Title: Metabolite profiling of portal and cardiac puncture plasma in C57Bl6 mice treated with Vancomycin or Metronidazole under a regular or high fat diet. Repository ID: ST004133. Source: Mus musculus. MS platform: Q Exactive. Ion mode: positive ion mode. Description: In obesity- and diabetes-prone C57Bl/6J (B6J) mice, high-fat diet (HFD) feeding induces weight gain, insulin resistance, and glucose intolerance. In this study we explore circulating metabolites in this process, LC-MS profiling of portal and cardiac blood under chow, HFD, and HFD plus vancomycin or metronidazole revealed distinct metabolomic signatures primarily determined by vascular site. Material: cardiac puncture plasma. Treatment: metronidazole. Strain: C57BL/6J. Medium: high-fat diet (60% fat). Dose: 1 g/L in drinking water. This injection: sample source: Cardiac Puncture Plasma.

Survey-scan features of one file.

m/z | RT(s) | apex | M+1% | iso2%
392.370 | 111 | 2.3e5 | - | -
143.069 | 111 | 2.2e5 | - | -
234.132 | 111 | 2.2e5 | - | -
121.100 | 111 | 2.2e5 | - | -
153.090 | 111 | 1.7e6 | - | -
211.132 | 111 | 6.8e5 | - | -
415.231 | 111 | 6.2e5 | - | -
394.204 | 111 | 5.6e5 | - | -
378.355 | 111 | 5.3e5 | - | -
129.054 | 111 | 3.7e5 | - | -
73.264 | 111 | 3.0e5 | - | -
151.111 | 111 | 2.9e5 | - | -
341.191 | 112 | 1.7e6 | 19 | -
188.127 | 112 | 1.5e6 | 12 | -
242.137 | 112 | 1.3e6 | - | -
209.116 | 112 | 9.2e5 | - | -
256.152 | 112 | 7.8e5 | - | -
337.239 | 112 | 6.0e5 | - | -
261.147 | 112 | 4.6e5 | - | -
317.193 | 112 | 4.4e5 | - | -
211.095 | 112 | 4.4e5 | - | -
234.140 | 112 | 3.0e5 | - | -
494.189 | 112 | 2.7e5 | - | -
272.184 | 112 | 2.4e5 | - | -
345.152 | 112 | 2.4e5 | - | -
323.182 | 112 | 2.2e5 | - | -
542.247 | 112 | 2.1e5 | - | -
253.141 | 112 | 1.0e6 | 18 | -
192.137 | 112 | 8.4e5 | - | -
228.122 | 112 | 5.3e5 | - | -
250.163 | 112 | 4.9e5 | - | -
431.312 | 112 | 2.8e5 | - | -
283.173 | 112 | 2.5e5 | - | -
176.070 | 112 | 1.8e5 | - | -
304.209 | 112 | 1.1e6 | - | -
364.266 | 112 | 6.1e5 | - | -
442.202 | 112 | 3.5e5 | - | -
214.106 | 112 | 3.5e5 | - | -
237.991 | 112 | 3.3e5 | - | -
111.043 | 112 | 3.1e5 | - | -
75.176 | 112 | 2.7e5 | - | -
448.183 | 112 | 1.9e5 | - | -
336.235 | 112 | 2.6e6 | - | -
233.137 | 112 | 2.5e6 | - | -
155.069 | 112 | 2.0e6 | - | -
315.178 | 112 | 7.3e5 | - | -
190.106 | 112 | 7.2e5 | - | -
310.059 | 112 | 7.0e5 | - | -
282.028 | 112 | 5.4e5 | - | -
441.245 | 112 | 4.3e5 | - | -
174.083 | 112 | 3.4e5 | - | -
277.141 | 112 | 3.1e5 | - | -
326.119 | 112 | 3.0e5 | - | -
109.064 | 112 | 2.7e5 | - | -
300.186 | 112 | 2.4e5 | - | -
447.292 | 112 | 2.3e5 | - | -
408.293 | 112 | 1.7e5 | - | -
279.017 | 113 | 2.3e6 | - | -
364.339 | 113 | 1.2e6 | 19 | -
374.140 | 113 | 1.1e6 | 20 | -
244.153 | 113 | 9.7e5 | - | -
205.121 | 113 | 6.1e5 | - | -
501.303 | 113 | 5.9e5 | 44 | -
333.297 | 113 | 4.5e5 | - | -
157.121 | 113 | 4.3e5 | - | -
459.256 | 113 | 4.2e5 | - | -
165.090 | 113 | 4.1e5 | - | -
235.131 | 113 | 3.8e5 | - | -
139.111 | 113 | 3.5e5 | - | -
333.189 | 113 | 3.4e5 | - | -
286.171 | 113 | 3.3e5 | - | -
115.038 | 113 | 3.1e5 | - | -
249.147 | 113 | 3.0e5 | - | -
223.975 | 113 | 2.8e5 | - | -
270.176 | 113 | 2.8e5 | - | -
323.083 | 113 | 2.6e5 | - | -
309.166 | 113 | 2.3e5 | - | -
595.251 | 113 | 2.3e5 | - | -
265.998 | 113 | 2.1e5 | - | -
256.116 | 113 | 1.0e6 | - | -
155.106 | 113 | 9.7e5 | - | -
224.090 | 113 | 6.6e5 | - | -
243.194 | 113 | 6.0e5 | - | -
191.163 | 113 | 5.9e5 | - | -
347.313 | 113 | 5.4e5 | - | -
181.085 | 113 | 5.1e5 | - | -
163.074 | 113 | 4.5e5 | - | -
251.162 | 113 | 3.7e5 | - | -
226.114 | 113 | 3.3e5 | - | -
483.292 | 113 | 3.3e5 | - | -
487.287 | 113 | 3.2e5 | - | -
217.142 | 113 | 3.1e5 | - | -
219.100 | 113 | 3.1e5 | - | -
354.334 | 113 | 2.8e5 | - | -
344.276 | 113 | 2.7e5 | - | -
536.340 | 113 | 2.6e5 | - | -
627.239 | 113 | 2.2e5 | - | -
519.313 | 113 | 2.2e5 | - | -
141.054 | 113 | 1.8e6 | - | -
325.116 | 113 | 1.6e6 | - | -
316.135 | 113 | 1.1e6 | - | -
239.126 | 113 | 9.9e5 | - | -
350.324 | 113 | 9.3e5 | - | -
137.095 | 113 | 7.3e5 | - | -
121.064 | 113 | 4.8e5 | - | -
71.794 | 113 | 4.8e5 | - | -
220.059 | 113 | 4.1e5 | - | -
413.214 | 113 | 4.1e5 | - | -
387.199 | 113 | 3.8e5 | - | -
359.157 | 113 | 3.2e5 | - | -
343.149 | 113 | 2.8e5 | - | -
343.126 | 113 | 2.7e5 | - | -
247.131 | 113 | 2.0e5 | - | -
399.198 | 113 | 1.9e5 | - | -
93.069 | 113 | 1.8e5 | - | -
710.157 | 113 | 1.8e5 | - | -
285.167 | 114 | 2.0e6 | - | -
113.059 | 114 | 1.3e6 | - | -
261.204 | 114 | 5.3e5 | - | -
71.085 | 114 | 4.5e5 | - | -
118.086 | 114 | 2.2e5 | - | -
228.231 | 114 | 2.0e5 | - | -
352.318 | 114 | 7.6e5 | 14 | -
249.204 | 114 | 7.0e5 | - | -
149.059 | 114 | 5.3e5 | - | -
258.205 | 114 | 5.0e5 | - | -
299.136 | 114 | 2.7e5 | - | -
180.068 | 114 | 2.5e5 | - | -
415.266 | 114 | 2.4e5 | - | -
599.245 | 114 | 2.1e5 | - | -
361.173 | 114 | 2.5e6 | 27 | -
158.153 | 114 | 1.9e6 | - | -
336.308 | 114 | 1.8e6 | 21 | -
225.111 | 114 | 1.7e6 | - | -
319.282 | 114 | 1.1e6 | - | -
100.075 | 114 | 9.3e5 | - | -
267.118 | 114 | 9.0e5 | - | -
260.148 | 114 | 6.8e5 | - | -
358.146 | 114 | 5.5e5 | - | -
445.240 | 114 | 4.1e5 | - | -
393.163 | 114 | 4.1e5 | - | -
226.106 | 114 | 3.7e5 | - | -
295.012 | 114 | 3.4e5 | - | -
387.235 | 114 | 3.4e5 | - | -
633.250 | 114 | 3.2e5 | - | -
427.229 | 114 | 3.2e5 | - | -
373.219 | 114 | 3.0e5 | - | -
492.210 | 114 | 2.9e5 | - | -
440.309 | 114 | 2.9e5 | - | -
345.224 | 114 | 2.9e5 | - | -
101.059 | 114 | 2.1e5 | - | -
70.010 | 114 | 1.9e5 | - | -
127.111 | 114 | 2.7e6 | 11 | -
232.153 | 114 | 1.7e6 | - | -
209.077 | 114 | 1.4e6 | - | -
313.160 | 114 | 1.1e6 | - | -
118.064 | 114 | 7.8e5 | - | -
631.271 | 114 | 6.3e5 | 46 | -
431.203 | 114 | 5.4e5 | - | -
401.250 | 114 | 4.3e5 | - | -
303.178 | 114 | 4.3e5 | - | -
371.120 | 114 | 3.6e5 | - | -
297.203 | 114 | 3.5e5 | - | -
207.100 | 114 | 3.3e5 | - | -
431.224 | 114 | 2.7e5 | - | -
95.049 | 114 | 2.5e5 | - | -
464.215 | 114 | 2.3e5 | - | -
377.323 | 114 | 2.2e5 | - | -
168.122 | 114 | 2.1e5 | - | -
419.260 | 114 | 2.1e5 | - | -
508.309 | 114 | 1.9e5 | - | -
177.090 | 115 | 1.2e6 | 6 | -
414.171 | 115 | 1.0e6 | - | -
105.069 | 115 | 9.7e5 | - | -
125.059 | 115 | 7.3e5 | - | -
237.147 | 115 | 6.4e5 | - | -
346.165 | 115 | 5.4e5 | - | -
233.173 | 115 | 4.7e5 | - | -
359.203 | 115 | 4.5e5 | - | -
647.153 | 115 | 4.2e5 | - | -
274.164 | 115 | 4.1e5 | - | -
79.054 | 115 | 4.0e5 | - | -
473.271 | 115 | 4.0e5 | - | -
210.111 | 115 | 3.3e5 | - | -
673.280 | 115 | 3.2e5 | - | -
345.188 | 115 | 3.0e5 | - | -
330.261 | 115 | 2.5e5 | - | -
640.067 | 115 | 2.2e5 | - | -
255.111 | 115 | 2.6e6 | - | -
95.085 | 115 | 1.7e6 | - | -
195.101 | 115 | 1.6e6 | - | -
137.059 | 115 | 1.5e6 | - | -
432.181 | 115 | 1.0e6 | 23 | -
283.188 | 115 | 9.7e5 | 21 | -
81.069 | 115 | 9.1e5 | - | -
139.075 | 115 | 8.3e5 | - | -
394.350 | 115 | 7.7e5 | - | -
166.085 | 115 | 7.6e5 | - | -
408.365 | 115 | 6.9e5 | - | -
149.095 | 115 | 6.5e5 | - | -
133.064 | 115 | 5.9e5 | - | -
422.381 | 115 | 5.1e5 | - | -
336.323 | 115 | 4.6e5 | - | -
448.230 | 115 | 4.4e5 | - | -
97.064 | 115 | 3.2e5 | - | -
195.137 | 115 | 3.1e5 | - | -
235.168 | 115 | 3.0e5 | - | -
331.173 | 115 | 2.3e5 | - | -
494.225 | 115 | 2.2e5 | - | -
173.080 | 115 | 2.5e6 | - | -
269.173 | 115 | 1.3e6 | - | -
294.189 | 115 | 1.1e6 | - | -
183.101 | 115 | 9.2e5 | - | -
257.137 | 115 | 9.0e5 | - | -
191.106 | 115 | 5.8e5 | - | -
247.189 | 115 | 4.8e5 | - | -
127.075 | 115 | 4.8e5 | - | -
299.146 | 115 | 3.9e5 | - | -
156.073 | 115 | 2.0e5 | - | -
234.132 | 115 | 1.1e6 | - | -
380.334 | 115 | 1.1e6 | 26 | -
248.148 | 115 | 9.2e5 | - | -
452.392 | 115 | 5.5e5 | - | -
363.308 | 115 | 3.8e5 | - | -
265.142 | 115 | 3.6e5 | - | -
377.168 | 115 | 3.5e5 | - | -
391.147 | 115 | 3.1e5 | - | -
331.209 | 115 | 2.7e5 | - | -
316.246 | 115 | 2.4e5 | - | -
129.090 | 115 | 1.9e5 | - | -
243.121 | 116 | 1.4e6 | 17 | -
289.162 | 116 | 1.3e6 | 20 | -
700.565 | 116 | 8.8e5 | 36 | -
738.527 | 116 | 7.8e5 | 36 | -
784.658 | 116 | 7.8e5 | 48 | -
280.173 | 116 | 7.6e5 | - | -
438.376 | 116 | 7.5e5 | - | -
253.118 | 116 | 7.4e5 | - | -
462.264 | 116 | 5.9e5 | 27 | -
347.157 | 116 | 5.8e5 | 24 | -
389.151 | 116 | 5.5e5 | - | -
198.075 | 116 | 5.0e5 | - | -
219.121 | 116 | 4.8e5 | - | -
209.152 | 116 | 4.7e5 | - | -
613.260 | 116 | 4.5e5 | 36 | -
482.402 | 116 | 4.4e5 | - | -
345.142 | 116 | 4.2e5 | - | -
306.188 | 116 | 4.1e5 | - | -
718.575 | 116 | 3.8e5 | - | -
389.266 | 116 | 3.7e5 | - | -
215.163 | 116 | 3.6e5 | - | -
223.168 | 116 | 3.5e5 | - | -
496.418 | 116 | 3.5e5 | - | -
205.106 | 116 | 3.1e5 | - | -
152.070 | 116 | 3.0e5 | - | -
363.152 | 116 | 2.9e5 | - | -
111.080 | 116 | 2.8e5 | - | -
359.121 | 116 | 2.7e5 | - | -
133.100 | 116 | 2.6e5 | - | -
716.560 | 116 | 2.6e5 | - | -
219.158 | 116 | 2.4e5 | - | -
229.178 | 116 | 2.2e5 | - | -
186.148 | 116 | 2.2e5 | - | -
183.137 | 116 | 1.9e5 | - | -
331.126 | 116 | 1.9e5 | - | -
178.085 | 116 | 1.8e5 | - | -
164.135 | 116 | 1.8e5 | - | -
402.085 | 116 | 2.4e6 | 17 | -
615.427 | 116 | 2.2e6 | 35 | -
76.272 | 116 | 1.8e6 | - | -
244.189 | 116 | 1.7e6 | 17 | -
755.553 | 116 | 1.5e6 | 52 | 15
226.179 | 116 | 1.4e6 | 19 | -
263.147 | 116 | 1.2e6 | - | -
211.168 | 116 | 1.0e6 | - | -
424.303 | 116 | 1.0e6 | - | -
76.271 | 116 | 1.0e6 | - | -
342.064 | 116 | 8.9e5 | - | -
242.210 | 116 | 7.6e5 | - | -
424.360 | 116 | 7.5e5 | - | -
193.158 | 116 | 6.8e5 | - | -
370.059 | 116 | 6.5e5 | - | -
256.225 | 116 | 6.0e5 | - | -
167.069 | 116 | 5.7e5 | - | -
76.384 | 116 | 5.2e5 | - | -
645.286 | 116 | 4.9e5 | 38 | -
708.445 | 116 | 4.4e5 | 45 | -
734.571 | 116 | 3.9e5 | - | -
279.091 | 116 | 3.9e5 | - | -
154.085 | 116 | 3.7e5 | - | -
357.276 | 116 | 3.7e5 | - | -
212.090 | 116 | 3.6e5 | - | -
285.130 | 116 | 3.3e5 | - | -
197.153 | 116 | 3.2e5 | - | -
328.318 | 116 | 3.2e5 | - | -
559.171 | 116 | 3.2e5 | - | -
212.163 | 116 | 3.1e5 | - | -
468.387 | 116 | 2.9e5 | - | -
175.147 | 116 | 2.9e5 | - | -
503.312 | 116 | 2.8e5 | - | -
386.140 | 116 | 2.7e5 | - | -
782.642 | 116 | 2.6e5 | - | -
76.382 | 116 | 2.5e5 | - | -
466.407 | 116 | 2.5e5 | - | -
783.585 | 116 | 2.5e5 | 79 | -
756.627 | 116 | 2.4e5 | - | -
526.428 | 116 | 2.4e5 | - | -
344.094 | 116 | 2.4e5 | - | -
346.145 | 116 | 2.1e5 | - | -
394.220 | 116 | 2.0e5 | - | -
171.064 | 116 | 2.0e5 | - | -
201.147 | 116 | 1.8e5 | - | -
293.194 | 116 | 1.8e5 | - | -
391.281 | 116 | 1.5e6 | 27 | -
181.025 | 116 | 1.4e6 | - | -
198.052 | 116 | 1.0e6 | - | -
668.453 | 116 | 1.0e6 | 52 | -
361.137 | 116 | 7.8e5 | 25 | -
288.215 | 116 | 6.9e5 | - | -
258.058 | 116 | 6.6e5 | - | -
302.230 | 116 | 6.6e5 | - | -
172.169 | 116 | 4.6e5 | - | -
287.194 | 116 | 3.8e5 | - | -
200.164 | 116 | 3.8e5 | - | -
300.287 | 116 | 3.7e5 | - | -
172.132 | 116 | 3.7e5 | - | -
150.091 | 116 | 3.5e5 | - | -
407.276 | 116 | 3.2e5 | - | -
216.158 | 116 | 3.2e5 | - | -
244.225 | 116 | 3.0e5 | - | -
265.080 | 116 | 2.8e5 | - | -
540.231 | 116 | 2.8e5 | - | -
242.173 | 116 | 2.8e5 | - | -
121.100 | 116 | 2.7e5 | - | -
249.132 | 116 | 2.5e5 | - | -
183.077 | 116 | 2.5e5 | - | -
496.269 | 116 | 2.2e5 | - | -
169.121 | 116 | 2.1e5 | - | -
200.200 | 116 | 2.1e5 | - | -
230.046 | 116 | 1.9e5 | - | -
112.075 | 116 | 1.9e5 | - | -
171.614 | 116 | 1.7e5 | - | -
373.271 | 116 | 2.1e6 | 25 | -
163.132 | 116 | 1.6e6 | - | -
246.058 | 116 | 1.3e6 | - | -
355.260 | 116 | 9.7e5 | 26 | -
173.116 | 116 | 7.1e5 | - | -
347.219 | 116 | 5.5e5 | - | -
326.303 | 116 | 4.1e5 | - | -
232.042 | 116 | 3.8e5 | - | -
279.230 | 116 | 3.0e5 | - | -
115.075 | 116 | 2.9e5 | - | -
256.189 | 116 | 2.7e5 | - | -
216.194 | 116 | 2.6e5 | - | -
190.143 | 116 | 2.4e5 | - | -
353.245 | 116 | 2.3e5 | - | -
71.085 | 117 | 9.6e5 | - | -
143.106 | 117 | 4.5e5 | - | -
274.199 | 117 | 4.2e5 | - | -
198.148 | 117 | 2.5e5 | - | -
73.064 | 117 | 1.9e5 | - | -
167.106 | 117 | 5.0e5 | - | -
224.184 | 117 | 3.0e5 | - | -
261.131 | 117 | 2.7e5 | - | -
132.530 | 117 | 2.3e5 | - | -
107.070 | 117 | 1.9e5 | - | -
682.121 | 117 | 6.2e5 | 71 | -
170.117 | 117 | 2.6e5 | - | -
646.144 | 117 | 2.2e5 | - | -
140.999 | 118 | 4.2e5 | - | -
269.184 | 118 | 4.2e5 | 20 | -
332.329 | 118 | 3.5e5 | - | -
105.090 | 118 | 2.9e5 | - | -
207.158 | 118 | 1.9e6 | - | -
304.297 | 118 | 4.6e5 | 23 | -
111.020 | 118 | 4.5e5 | - | -
262.178 | 118 | 4.3e5 | 21 | -
87.080 | 118 | 3.6e5 | - | -
131.106 | 118 | 2.7e5 | - | -
684.118 | 118 | 2.0e5 | - | -
274.076 | 118 | 1.6e6 | - | -
158.026 | 118 | 1.2e6 | - | -
286.210 | 118 | 6.0e5 | 20 | -
165.075 | 118 | 2.3e5 | - | -
232.068 | 119 | 6.3e5 | - | -
182.019 | 119 | 3.2e5 | - | -
130.049 | 119 | 2.7e5 | - | -
344.225 | 119 | 2.7e5 | - | -
244.062 | 119 | 1.0e6 | 14 | -
83.060 | 119 | 9.3e5 | - | -
189.063 | 119 | 2.6e5 | - | -
250.054 | 119 | 2.6e5 | - | -
131.117 | 119 | 2.0e5 | - | -
133.085 | 119 | 1.9e5 | - | -
145.060 | 119 | 3.9e5 | - | -
79.021 | 119 | 5.3e5 | - | -
283.173 | 119 | 3.8e5 | - | -
206.065 | 119 | 3.0e5 | - | -
461.855 | 119 | 1.7e5 | - | -
94.065 | 119 | 1.7e5 | - | -
